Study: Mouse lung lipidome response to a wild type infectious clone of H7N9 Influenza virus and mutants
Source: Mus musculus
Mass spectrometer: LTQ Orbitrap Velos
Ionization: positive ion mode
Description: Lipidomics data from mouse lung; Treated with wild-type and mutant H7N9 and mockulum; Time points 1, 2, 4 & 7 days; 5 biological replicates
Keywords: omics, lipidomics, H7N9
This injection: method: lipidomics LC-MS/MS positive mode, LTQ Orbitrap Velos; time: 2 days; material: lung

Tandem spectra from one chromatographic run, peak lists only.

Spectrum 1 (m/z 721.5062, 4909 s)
peak_mz:
184.0324, 311.2457, 589.4570, 597.6215, 647.4478, 661.4622, 664.5022, 702.8530, 703.6154, 704.4742
Rel. Int.:
25, 12, 19, 15, 22, 67, 14, 21, 100, 28

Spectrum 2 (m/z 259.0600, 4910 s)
peak_mz:
157.0207, 159.1396, 199.1604, 201.1362, 203.1225, 215.1653, 217.1155, 227.2018, 241.1065, 242.1954
Rel. Int.:
16, 11, 37, 12, 14, 12, 74, 19, 100, 41

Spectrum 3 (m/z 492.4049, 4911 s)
peak_mz:
433.3586, 447.4725, 448.3725, 457.3878, 475.4392
Rel. Int.:
4, 15, 100, 3, 17

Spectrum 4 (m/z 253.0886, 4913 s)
peak_mz:
169.0235, 192.9922, 194.9927, 196.2376, 197.1510, 207.1909, 210.9629, 217.1640, 235.1311, 236.1926
Rel. Int.:
7, 14, 21, 3, 4, 7, 100, 15, 58, 4

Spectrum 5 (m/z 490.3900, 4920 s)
peak_mz:
391.2446, 430.1733, 431.0941, 432.2436, 445.4505, 450.0285, 454.5031, 455.2859, 472.3562, 473.3407
Rel. Int.:
71, 18, 15, 14, 30, 14, 16, 17, 100, 55

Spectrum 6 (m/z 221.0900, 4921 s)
peak_mz:
102.9525, 104.9682, 116.9683, 118.9839, 132.9995, 160.9271, 161.0308, 179.0415, 221.0881
Rel. Int.:
1, 4, 2, 33, 2, 2, 29, 8, 100

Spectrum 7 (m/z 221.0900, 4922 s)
peak_mz:
121.1618, 137.1173, 161.0881, 163.2094, 165.0309, 175.1182, 179.1067, 193.1949, 203.1734, 204.1672
Rel. Int.:
9, 8, 41, 13, 19, 20, 25, 17, 100, 12

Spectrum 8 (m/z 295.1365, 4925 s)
peak_mz:
123.0710, 149.0733, 207.2124, 235.1116, 237.1136, 249.2452, 253.1785, 259.2540, 277.1957, 278.1510
Rel. Int.:
11, 9, 5, 16, 100, 5, 5, 10, 88, 10

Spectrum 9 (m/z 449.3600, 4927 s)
peak_mz:
99.0691, 141.0698, 142.0777, 289.0702, 290.1073, 291.0847, 308.1422, 309.1455, 431.3527, 449.3594
Rel. Int.:
24, 78, 62, 39, 100, 98, 29, 34, 67, 38

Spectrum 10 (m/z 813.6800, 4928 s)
peak_mz:
184.0004, 628.5891, 753.7871, 754.7185, 755.6748, 795.7755, 796.8086
Rel. Int.:
100, 19, 6, 5, 3, 36, 4

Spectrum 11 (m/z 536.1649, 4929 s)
peak_mz:
149.0450, 167.0555, 221.0843, 223.0636, 281.0514, 299.0621, 341.0185, 344.9765, 359.0289, 415.0370
Rel. Int.:
55, 13, 12, 10, 76, 100, 10, 22, 16, 46

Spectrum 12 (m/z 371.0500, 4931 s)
peak_mz:
116.9682, 195.0361, 268.9501, 310.9972, 329.0079, 353.0440, 371.0553
Rel. Int.:
14, 100, 9, 11, 12, 4, 5

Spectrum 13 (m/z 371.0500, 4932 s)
peak_mz:
129.0671, 147.0763, 195.0097, 241.0843, 259.1590, 294.9825, 311.1310, 328.9986, 353.1793, 355.0578
Rel. Int.:
23, 20, 18, 23, 78, 10, 14, 100, 40, 35

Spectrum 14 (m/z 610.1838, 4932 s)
peak_mz:
149.0450, 221.0844, 239.0950, 281.0513, 283.2634, 285.0099, 299.0621, 355.0702, 400.9847, 415.0372
Rel. Int.:
17, 27, 12, 15, 9, 30, 19, 100, 12, 9

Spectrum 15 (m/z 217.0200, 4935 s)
peak_mz:
155.1223, 157.0856, 158.0010, 159.1448, 173.0736, 175.1657, 176.0607, 189.2345, 199.1742, 200.1452
Rel. Int.:
41, 97, 35, 21, 77, 30, 60, 20, 100, 24

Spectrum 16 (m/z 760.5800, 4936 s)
peak_mz:
184.0192, 281.0252, 282.0521, 283.0964, 431.1363, 503.1434, 504.2032, 505.1300, 742.7910, 743.7445
Rel. Int.:
100, 14, 7, 6, 6, 6, 7, 18, 30, 9

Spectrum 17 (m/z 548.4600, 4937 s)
peak_mz:
306.1574, 418.2704, 448.3575, 449.4091, 474.4508, 488.5941, 512.4072, 513.3637, 530.4398, 531.3202
Rel. Int.:
14, 16, 18, 21, 13, 16, 17, 13, 100, 50

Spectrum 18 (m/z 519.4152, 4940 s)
peak_mz:
281.1354, 420.3221, 431.2758, 445.2850, 459.2146, 461.3340, 483.4502, 500.5933, 501.4654, 502.3969
Rel. Int.:
9, 9, 8, 18, 31, 32, 9, 14, 100, 25

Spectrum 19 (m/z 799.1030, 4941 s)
peak_mz:
100.1122, 146.9820, 149.1819, 184.0733, 314.9244, 393.6889, 429.0654, 558.6806, 593.5927, 739.5634
Rel. Int.:
17, 17, 6, 100, 10, 5, 39, 6, 5, 7

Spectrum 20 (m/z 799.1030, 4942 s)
peak_mz:
184.0716, 657.6606, 738.8179, 739.5529, 740.5087, 741.4990, 753.6451, 755.7106, 780.7574, 781.6653
Rel. Int.:
30, 28, 19, 97, 49, 38, 16, 29, 60, 100

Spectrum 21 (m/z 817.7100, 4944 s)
peak_mz:
184.0445, 185.0220, 185.9281, 632.6083, 677.6952, 757.5626, 759.6809, 799.1041, 799.7946, 800.8002
Rel. Int.:
100, 19, 6, 10, 6, 11, 5, 7, 44, 9

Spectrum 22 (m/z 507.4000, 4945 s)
peak_mz:
419.4678, 447.3647, 448.4225, 449.4359, 450.1092, 461.3937, 462.3857, 471.4874, 489.4395, 490.4156
Rel. Int.:
5, 26, 7, 12, 26, 12, 85, 13, 100, 16

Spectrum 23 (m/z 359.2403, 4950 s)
peak_mz:
211.0846, 271.2206, 285.2563, 299.1688, 301.2783, 313.2946, 317.1125, 323.2881, 341.3098, 342.1810
Rel. Int.:
9, 19, 12, 24, 12, 20, 13, 16, 100, 29

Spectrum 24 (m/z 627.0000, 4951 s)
peak_mz:
341.3110, 450.9698, 540.9175, 567.2924, 568.8094, 569.4793, 584.9683, 608.4694, 609.5355, 610.4354
Rel. Int.:
100, 29, 44, 28, 40, 23, 96, 53, 99, 20

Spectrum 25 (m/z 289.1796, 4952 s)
peak_mz:
106.1122, 107.0994, 177.0485, 227.0963, 228.8495, 229.9960, 243.1904, 247.1969, 271.1567, 272.0719
Rel. Int.:
28, 14, 9, 8, 68, 18, 13, 11, 100, 25

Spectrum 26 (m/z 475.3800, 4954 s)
peak_mz:
141.1485, 289.2265, 303.1208, 307.2382, 335.2646, 415.2870, 417.3669, 419.2669, 457.4011, 458.3198
Rel. Int.:
16, 17, 14, 18, 14, 16, 14, 100, 62, 17

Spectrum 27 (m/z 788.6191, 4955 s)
peak_mz:
184.0192, 184.9874, 603.6377, 647.6827, 728.6420, 729.6136, 730.5458, 752.7150, 770.5803, 771.6967
Rel. Int.:
100, 7, 25, 9, 7, 4, 5, 5, 39, 15

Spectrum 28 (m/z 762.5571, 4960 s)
peak_mz:
100.1123, 124.9999, 184.0733, 185.0771, 439.2042, 495.2658, 551.3278
Rel. Int.:
78, 6, 100, 4, 3, 19, 10

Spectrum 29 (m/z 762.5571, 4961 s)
peak_mz:
183.9698, 577.6146, 607.3998, 663.4635, 702.5142, 744.7045
Rel. Int.:
22, 4, 9, 100, 3, 5

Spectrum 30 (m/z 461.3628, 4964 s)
peak_mz:
100.1123, 123.0415, 149.0233, 181.0830, 195.0987, 255.1198, 269.1340, 329.1584, 387.1712, 389.2520
Rel. Int.:
9, 6, 100, 4, 3, 12, 5, 4, 9, 7

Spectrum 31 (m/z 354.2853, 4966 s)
peak_mz:
103.0690, 175.0580, 336.3994, 337.2280
Rel. Int.:
100, 70, 7, 35

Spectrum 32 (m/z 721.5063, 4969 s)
peak_mz:
184.0462, 517.4025, 589.5302, 631.4061, 661.6149, 663.6196, 685.5380, 702.9158, 703.6987, 704.6392
Rel. Int.:
51, 21, 18, 18, 43, 19, 34, 28, 100, 26

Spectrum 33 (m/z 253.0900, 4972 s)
peak_mz:
100.1124, 108.9268, 109.1015, 116.9682, 126.9374, 132.9632, 150.9736, 168.9843, 195.0363, 211.0311
Rel. Int.:
5, 46, 4, 5, 11, 16, 4, 100, 7, 22

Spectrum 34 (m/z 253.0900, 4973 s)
peak_mz:
123.1374, 168.9995, 179.1006, 192.9984, 195.0235, 207.1966, 211.0068, 217.1545, 225.1690, 235.1368
Rel. Int.:
3, 9, 4, 16, 25, 6, 100, 12, 4, 62

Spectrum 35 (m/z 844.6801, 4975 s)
peak_mz:
184.0418, 184.8914, 393.0750, 547.5551, 659.7279, 784.6506, 785.6738, 808.9039, 826.7784, 827.8156
Rel. Int.:
100, 9, 6, 4, 6, 9, 4, 4, 41, 6

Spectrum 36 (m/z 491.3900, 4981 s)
peak_mz:
391.3701, 392.2235, 403.2653, 431.3879, 433.3109, 435.2628, 455.3539, 473.3392, 474.3042, 482.9930
Rel. Int.:
8, 13, 13, 33, 12, 7, 7, 100, 15, 10

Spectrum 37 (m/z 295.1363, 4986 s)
peak_mz:
123.0965, 149.0852, 217.1329, 235.1519, 237.0629, 249.1752, 253.1441, 259.1993, 277.1108, 278.2112
Rel. Int.:
6, 8, 6, 15, 100, 6, 6, 13, 96, 8

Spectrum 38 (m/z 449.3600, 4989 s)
peak_mz:
141.0391, 142.0727, 143.1219, 289.1018, 290.1596, 291.1367, 308.1498, 309.1339, 389.2778, 431.3470
Rel. Int.:
74, 55, 17, 40, 100, 89, 23, 26, 15, 82

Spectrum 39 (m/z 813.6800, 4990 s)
peak_mz:
183.9703, 619.0463, 628.6206, 673.5707, 753.8741, 754.6545, 755.5323, 795.7159, 796.8049
Rel. Int.:
100, 3, 17, 5, 5, 7, 4, 35, 4

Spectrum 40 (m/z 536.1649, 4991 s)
peak_mz:
149.0451, 167.0556, 221.0846, 223.0638, 281.0516, 299.0623, 341.0183, 344.9767, 359.0293, 415.0372
Rel. Int.:
59, 12, 11, 10, 78, 100, 10, 24, 15, 47

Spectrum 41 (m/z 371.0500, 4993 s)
peak_mz:
116.9683, 195.0361, 268.9501, 310.9973, 329.0080, 353.0440, 371.0554
Rel. Int.:
15, 100, 8, 11, 11, 4, 6

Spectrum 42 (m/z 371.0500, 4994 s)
peak_mz:
129.0345, 147.0117, 195.0032, 241.0659, 259.1528, 311.0606, 329.0041, 352.3101, 353.2045, 355.1006
Rel. Int.:
23, 19, 25, 23, 58, 12, 100, 12, 42, 39

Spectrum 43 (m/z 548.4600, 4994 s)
peak_mz:
99.0439, 100.1122, 101.1153, 109.1012, 123.0793, 262.3227, 305.1400, 306.1429, 341.3418, 508.4699
Rel. Int.:
4, 100, 10, 4, 4, 4, 12, 5, 4, 4

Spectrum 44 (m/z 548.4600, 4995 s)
peak_mz:
418.2692, 448.5030, 449.4541, 475.3615, 488.4242, 489.4357, 490.2953, 503.4717, 530.4148, 531.4124
Rel. Int.:
12, 10, 33, 16, 19, 11, 16, 11, 100, 43

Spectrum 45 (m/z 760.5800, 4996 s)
peak_mz:
184.0174, 280.9986, 282.0631, 283.1138, 429.1563, 503.1488, 504.1264, 505.1305, 741.9188, 742.8062
Rel. Int.:
100, 18, 9, 9, 7, 10, 11, 19, 7, 25

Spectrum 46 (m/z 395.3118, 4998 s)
peak_mz:
109.1048, 151.1389, 193.1383, 307.0931, 335.2369, 337.2849, 349.3403, 359.3820, 377.2545, 378.3577
Rel. Int.:
8, 13, 9, 11, 27, 11, 10, 17, 100, 11

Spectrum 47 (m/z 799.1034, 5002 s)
peak_mz:
100.1122, 146.9823, 173.9982, 181.0862, 184.0736, 195.0307, 225.0793, 314.9267, 429.0663, 739.5597
Rel. Int.:
11, 16, 5, 5, 100, 5, 5, 8, 30, 6

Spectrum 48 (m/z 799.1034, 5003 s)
peak_mz:
184.0470, 429.1149, 605.3503, 737.9111, 738.7067, 739.6935, 740.6650, 755.7635, 780.7509, 781.7499
Rel. Int.:
32, 17, 18, 18, 19, 100, 64, 30, 50, 85

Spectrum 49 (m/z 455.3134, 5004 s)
peak_mz:
315.1674, 323.2451, 325.1992, 329.2758, 381.2743, 395.2328, 397.2442, 437.3478, 438.3311, 455.3168
Rel. Int.:
3, 3, 5, 3, 3, 8, 4, 17, 5, 100

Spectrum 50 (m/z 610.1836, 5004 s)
peak_mz:
149.0450, 221.0844, 239.0949, 281.0515, 283.2633, 285.0099, 299.0621, 355.0701, 400.9846, 415.0366
Rel. Int.:
17, 26, 12, 15, 9, 30, 17, 100, 13, 9

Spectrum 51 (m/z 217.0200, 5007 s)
peak_mz:
133.1791, 154.9904, 157.0013, 158.0284, 161.0774, 173.1037, 175.0673, 176.0104, 199.0760, 200.1201
Rel. Int.:
17, 63, 100, 16, 21, 100, 21, 79, 93, 12

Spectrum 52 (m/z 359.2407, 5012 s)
peak_mz:
123.0441, 271.1262, 285.1185, 299.1756, 301.1516, 313.2391, 317.1898, 323.2436, 341.1619, 342.2273
Rel. Int.:
17, 15, 15, 48, 16, 20, 24, 15, 100, 60

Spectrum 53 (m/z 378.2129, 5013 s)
peak_mz:
99.1054, 123.1364, 248.2155, 318.1316, 319.2954, 342.3099, 343.2116, 359.4415, 360.2586, 361.1893
Rel. Int.:
23, 13, 18, 18, 17, 13, 12, 19, 100, 80

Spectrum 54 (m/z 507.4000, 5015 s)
peak_mz:
419.4143, 445.4284, 447.4122, 448.4420, 449.7048, 461.3627, 462.3512, 471.3729, 489.3605, 490.3183
Rel. Int.:
7, 6, 14, 12, 34, 14, 58, 14, 100, 12

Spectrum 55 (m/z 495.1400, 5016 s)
peak_mz:
259.0652, 327.0788, 383.1410, 439.2036
Rel. Int.:
100, 5, 21, 39

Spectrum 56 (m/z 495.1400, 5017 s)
peak_mz:
259.0534, 435.1944, 439.2124, 476.4449, 477.3881
Rel. Int.:
100, 4, 33, 6, 10

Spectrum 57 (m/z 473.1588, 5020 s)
peak_mz:
103.0756, 116.9682, 123.0412, 195.0360, 209.0780, 237.0828, 255.1201, 267.1206, 361.1585, 417.2178
Rel. Int.:
9, 23, 6, 100, 6, 29, 6, 7, 14, 15

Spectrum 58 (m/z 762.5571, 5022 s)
peak_mz:
100.1123, 124.9998, 184.0733, 185.0770, 495.2659, 551.3284
Rel. Int.:
72, 6, 100, 4, 19, 9

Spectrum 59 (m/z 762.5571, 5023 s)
peak_mz:
183.9628, 577.5868, 607.3029, 663.4290, 702.4994, 744.6631, 745.6759
Rel. Int.:
23, 3, 8, 100, 3, 6, 4

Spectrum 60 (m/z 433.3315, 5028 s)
peak_mz:
85.0915, 127.0166, 141.0521, 275.0832, 289.0469, 293.1068, 307.1273, 320.9015, 322.8812, 415.3643
Rel. Int.:
28, 48, 65, 91, 100, 24, 23, 62, 43, 18

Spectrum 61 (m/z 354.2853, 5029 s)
peak_mz:
103.0184, 175.0170, 336.3659, 337.1888
Rel. Int.:
100, 69, 7, 30

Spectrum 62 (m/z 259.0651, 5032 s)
peak_mz:
156.9578, 175.0538, 199.1208, 201.1864, 203.1764, 215.2044, 217.1552, 231.2310, 241.2422, 242.2626
Rel. Int.:
18, 12, 31, 13, 13, 17, 68, 22, 100, 59

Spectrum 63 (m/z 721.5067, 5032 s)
peak_mz:
100.1123, 123.0417, 181.0088, 181.0818, 184.0733, 185.0775, 372.0864, 534.3997, 605.3765, 647.8226
Rel. Int.:
8, 4, 4, 5, 100, 14, 4, 4, 5, 5

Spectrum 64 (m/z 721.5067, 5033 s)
peak_mz:
184.0041, 575.6766, 605.4016, 627.4493, 633.5470, 647.5336, 661.5559, 663.4722, 703.5159, 704.6281
Rel. Int.:
32, 15, 21, 13, 15, 17, 68, 26, 100, 27

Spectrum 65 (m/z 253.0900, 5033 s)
peak_mz:
100.1123, 108.9267, 116.9680, 126.9373, 132.9630, 150.9737, 168.9841, 195.0360, 211.0309, 235.1676
Rel. Int.:
5, 46, 4, 11, 16, 4, 100, 6, 25, 4

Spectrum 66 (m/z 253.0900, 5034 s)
peak_mz:
169.0508, 175.1560, 193.0925, 195.0192, 197.0730, 207.1829, 211.0193, 217.2502, 235.1582, 236.1225
Rel. Int.:
9, 4, 16, 18, 5, 6, 100, 10, 70, 5

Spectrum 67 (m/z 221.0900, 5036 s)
peak_mz:
102.9525, 104.9681, 116.9681, 118.9838, 132.9994, 160.9267, 161.0307, 179.0414, 221.0880
Rel. Int.:
2, 4, 2, 34, 2, 2, 30, 9, 100

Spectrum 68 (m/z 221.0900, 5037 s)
peak_mz:
123.1139, 161.0438, 163.0994, 165.1758, 175.0587, 179.0851, 179.9001, 193.1974, 203.1160, 203.9367
Rel. Int.:
13, 34, 17, 17, 31, 32, 11, 17, 100, 14

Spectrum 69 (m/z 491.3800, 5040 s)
peak_mz:
392.2604, 403.2588, 417.2822, 431.2985, 435.2358, 455.2160, 473.3373, 474.3708, 482.8644, 491.3728
Rel. Int.:
7, 17, 14, 23, 11, 11, 100, 20, 10, 44

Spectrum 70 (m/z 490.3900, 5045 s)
peak_mz:
391.2935, 402.2917, 430.4673, 432.3216, 445.4091, 454.4610, 455.3350, 472.3036, 473.2701, 481.2697
Rel. Int.:
67, 11, 21, 13, 11, 10, 18, 100, 61, 11

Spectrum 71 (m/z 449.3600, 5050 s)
peak_mz:
141.0540, 142.0646, 143.0681, 289.2686, 290.1100, 291.1065, 308.2373, 309.1644, 389.3219, 431.3194
Rel. Int.:
74, 63, 21, 35, 90, 100, 21, 34, 30, 76

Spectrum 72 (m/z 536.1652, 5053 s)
peak_mz:
149.0449, 167.0554, 221.0843, 223.0636, 281.0513, 299.0620, 341.0179, 344.9763, 359.0286, 415.0369
Rel. Int.:
57, 14, 13, 11, 85, 100, 10, 24, 15, 47

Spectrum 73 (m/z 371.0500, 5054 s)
peak_mz:
116.9681, 195.0360, 268.9498, 310.9971, 329.0078, 353.0439, 371.0544
Rel. Int.:
16, 100, 8, 11, 12, 4, 5

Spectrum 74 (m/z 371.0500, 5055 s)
peak_mz:
128.9482, 146.9897, 194.9706, 241.0473, 259.1161, 295.0322, 310.8742, 328.9453, 353.2723, 355.0209
Rel. Int.:
27, 22, 23, 26, 72, 11, 18, 100, 38, 46

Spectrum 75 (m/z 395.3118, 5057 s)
peak_mz:
109.0389, 123.0225, 165.1369, 193.1661, 321.3067, 335.1540, 349.2425, 359.2769, 377.2350, 378.3082
Rel. Int.:
11, 13, 11, 14, 13, 34, 12, 26, 100, 21

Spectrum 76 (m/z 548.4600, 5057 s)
peak_mz:
100.1123, 101.1154, 113.0594, 123.1167, 141.0485, 184.9866, 195.0325, 211.0970, 306.1406, 368.4147
Rel. Int.:
100, 11, 5, 5, 5, 5, 5, 5, 6, 4

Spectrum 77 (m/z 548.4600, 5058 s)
peak_mz:
305.1150, 448.3305, 449.4183, 460.3810, 488.5125, 490.3662, 491.1719, 513.3974, 530.4988, 531.4166
Rel. Int.:
12, 16, 32, 12, 19, 26, 14, 14, 100, 50

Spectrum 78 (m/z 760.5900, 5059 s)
peak_mz:
184.0297, 281.0298, 281.9805, 283.0262, 431.1397, 503.1022, 505.1903, 619.6415, 742.6914, 743.4001
Rel. Int.:
100, 12, 7, 9, 8, 8, 18, 6, 24, 7

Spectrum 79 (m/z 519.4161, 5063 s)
peak_mz:
255.1128, 445.0710, 459.3774, 461.2919, 483.3813, 500.5065, 501.3948, 502.3305, 503.2238, 519.4194
Rel. Int.:
9, 13, 28, 23, 16, 9, 100, 18, 12, 66

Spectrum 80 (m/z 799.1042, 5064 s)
peak_mz:
184.0311, 605.3209, 657.7069, 711.2096, 738.5347, 739.5760, 740.6482, 755.6926, 780.7319, 781.6987
Rel. Int.:
16, 14, 12, 13, 11, 100, 42, 21, 39, 67

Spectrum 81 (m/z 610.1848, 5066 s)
peak_mz:
149.0449, 221.0843, 239.0949, 281.0515, 283.2632, 285.0099, 299.0619, 355.0701, 400.9849, 415.0367
Rel. Int.:
16, 27, 13, 15, 9, 31, 19, 100, 13, 9

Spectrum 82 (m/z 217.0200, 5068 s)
peak_mz:
128.9705, 155.0775, 157.1457, 158.0203, 172.9924, 175.0916, 176.0042, 185.1075, 199.0744, 200.1364
Rel. Int.:
12, 34, 100, 29, 57, 21, 48, 16, 75, 20

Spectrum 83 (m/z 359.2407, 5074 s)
peak_mz:
123.0423, 196.9751, 227.0717, 255.1130, 271.1273, 299.1246, 301.0313, 313.0971, 341.2310, 342.1691
Rel. Int.:
13, 18, 15, 14, 26, 29, 12, 13, 100, 56

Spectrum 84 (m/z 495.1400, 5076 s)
peak_mz:
259.0650, 327.0785, 383.1409, 439.2034
Rel. Int.:
100, 9, 28, 37

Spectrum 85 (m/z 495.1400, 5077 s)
peak_mz:
258.9913, 435.3365, 439.1607, 476.4300, 477.3581
Rel. Int.:
100, 5, 33, 5, 9

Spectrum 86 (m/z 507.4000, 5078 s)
peak_mz:
419.2729, 445.5096, 447.2897, 448.3482, 449.7070, 461.4208, 462.4180, 471.4020, 489.3651, 490.3043
Rel. Int.:
8, 8, 25, 8, 34, 8, 59, 16, 100, 19

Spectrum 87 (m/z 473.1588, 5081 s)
peak_mz:
103.0755, 116.9682, 195.0359, 209.0792, 237.0829, 255.1217, 267.1201, 296.9425, 361.1571, 417.2179
Rel. Int.:
11, 20, 100, 7, 28, 8, 8, 8, 15, 11

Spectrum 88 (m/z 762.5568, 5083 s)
peak_mz:
100.1123, 125.0000, 184.0734, 185.0772, 439.2031, 495.2664, 551.3281
Rel. Int.:
72, 4, 100, 4, 3, 18, 9

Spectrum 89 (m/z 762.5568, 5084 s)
peak_mz:
184.0131, 607.3965, 663.4711, 664.5267, 744.6837, 745.7411
Rel. Int.:
22, 7, 100, 3, 6, 4

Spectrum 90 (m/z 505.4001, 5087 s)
peak_mz:
417.3246, 429.3818, 445.3678, 447.2208, 449.1020, 459.3773, 463.4079, 469.3334, 487.5046, 488.4666
Rel. Int.:
16, 11, 32, 47, 8, 9, 7, 9, 100, 40

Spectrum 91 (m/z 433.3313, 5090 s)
peak_mz:
85.1108, 127.0343, 141.0255, 275.0233, 289.0627, 293.1804, 307.1271, 320.8599, 322.8780, 415.2990
Rel. Int.:
29, 56, 61, 100, 89, 30, 25, 64, 49, 19

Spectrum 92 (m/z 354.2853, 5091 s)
peak_mz:
103.0680, 175.0710, 336.4134, 337.2018
Rel. Int.:
100, 67, 7, 30

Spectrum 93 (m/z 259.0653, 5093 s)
peak_mz:
123.1421, 156.9969, 185.1963, 187.0873, 198.1917, 199.2318, 201.1173, 217.0632, 241.2209, 242.2436
Rel. Int.:
12, 31, 27, 14, 16, 40, 17, 66, 100, 33

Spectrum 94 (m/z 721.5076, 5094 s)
peak_mz:
100.1127, 123.0412, 183.2381, 184.0732, 185.0764, 223.1448, 255.1210, 280.9793, 362.9610, 657.5231
Rel. Int.:
9, 6, 4, 100, 14, 4, 6, 4, 4, 4

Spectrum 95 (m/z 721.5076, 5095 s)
peak_mz:
184.0353, 489.4300, 575.5264, 591.4285, 597.6154, 661.4238, 663.5103, 703.0844, 703.7408, 704.7123
Rel. Int.:
50, 22, 21, 27, 18, 98, 32, 22, 100, 33

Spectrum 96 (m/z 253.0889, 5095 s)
peak_mz:
100.1122, 108.9266, 116.9680, 126.9372, 132.9629, 150.9732, 168.9841, 195.0360, 195.1006, 211.0309
Rel. Int.:
7, 68, 8, 15, 22, 5, 100, 7, 4, 18

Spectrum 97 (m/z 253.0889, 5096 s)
peak_mz:
151.0687, 169.0078, 178.9628, 193.0099, 195.0437, 197.1361, 207.1483, 210.9696, 217.0825, 235.1413
Rel. Int.:
5, 11, 4, 15, 20, 5, 8, 100, 14, 66

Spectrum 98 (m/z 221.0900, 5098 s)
peak_mz:
102.9525, 104.9682, 116.9682, 118.9838, 132.9994, 160.9269, 161.0307, 179.0414, 221.0880
Rel. Int.:
1, 4, 2, 33, 2, 2, 30, 9, 100

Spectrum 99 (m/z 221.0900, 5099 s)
peak_mz:
137.1079, 151.1047, 161.0020, 163.1315, 165.1092, 175.1534, 176.9833, 179.1163, 193.0887, 203.1587
Rel. Int.:
8, 8, 27, 35, 20, 22, 13, 15, 12, 100

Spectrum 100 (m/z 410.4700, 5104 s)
peak_mz:
216.9382, 350.3425, 351.2965, 352.3167, 365.2960, 369.1028, 374.4311, 375.3739, 392.2504, 393.2291
Rel. Int.:
100, 30, 15, 11, 13, 10, 11, 12, 97, 59
